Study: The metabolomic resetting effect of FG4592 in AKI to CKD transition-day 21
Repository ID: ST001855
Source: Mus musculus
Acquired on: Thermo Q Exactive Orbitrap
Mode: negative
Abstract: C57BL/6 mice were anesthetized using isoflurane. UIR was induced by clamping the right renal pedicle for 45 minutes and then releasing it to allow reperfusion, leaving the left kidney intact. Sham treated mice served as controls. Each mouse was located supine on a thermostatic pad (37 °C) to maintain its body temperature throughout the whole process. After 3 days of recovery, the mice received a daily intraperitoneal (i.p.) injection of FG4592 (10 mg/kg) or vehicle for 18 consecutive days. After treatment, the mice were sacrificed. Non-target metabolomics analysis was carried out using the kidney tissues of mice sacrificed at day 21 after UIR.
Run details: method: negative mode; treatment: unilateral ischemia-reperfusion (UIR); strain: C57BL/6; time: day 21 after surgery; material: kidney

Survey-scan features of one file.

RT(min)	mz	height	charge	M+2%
10.34	197.118	3.6e4	-	-
10.35	179.034	4.5e4	-	-
10.39	112.984	8.0e5	-	-
10.39	135.970	3.4e5	-	-
10.39	136.998	3.2e5	-	-
10.39	131.034	3.0e5	-	-
10.39	614.261	1.2e5	2	-
10.39	598.247	8.0e4	2	-
10.39	315.161	6.9e4	-	-
10.40	135.893	3.3e5	-	-
10.40	514.285	2.1e5	1	-
10.40	213.113	4.6e4	-	-
10.42	223.028	1.5e5	-	-
10.42	105.018	1.2e5	-	-
10.42	241.039	7.0e4	-	-
10.43	394.227	2.0e5	1	-
10.43	264.125	5.9e4	-	-
10.45	273.044	5.5e4	-	-
10.46	118.050	3.1e5	-	-
10.46	397.227	2.8e5	1	-
10.46	131.034	2.8e5	1	-
10.47	134.046	6.8e5	-	-
10.48	135.893	3.8e5	-	-
10.49	201.149	7.4e4	-	-
10.49	136.998	3.0e5	-	-
10.49	255.067	2.3e5	-	-
10.50	124.039	3.7e5	-	-
10.50	125.899	4.3e4	-	-
10.51	628.259	1.5e5	2	-
10.52	115.919	3.0e5	-	-
10.52	283.062	8.0e4	-	-
10.52	344.980	7.6e4	-	-
10.52	280.983	7.4e4	-	-
10.52	119.946	6.5e4	-	-
10.52	235.954	5.5e4	-	-
10.52	406.228	4.8e4	-	-
10.52	201.906	4.5e4	-	-
10.53	251.096	7.0e4	-	-
10.53	252.161	3.6e4	-	-
10.55	329.234	1.6e5	1	-
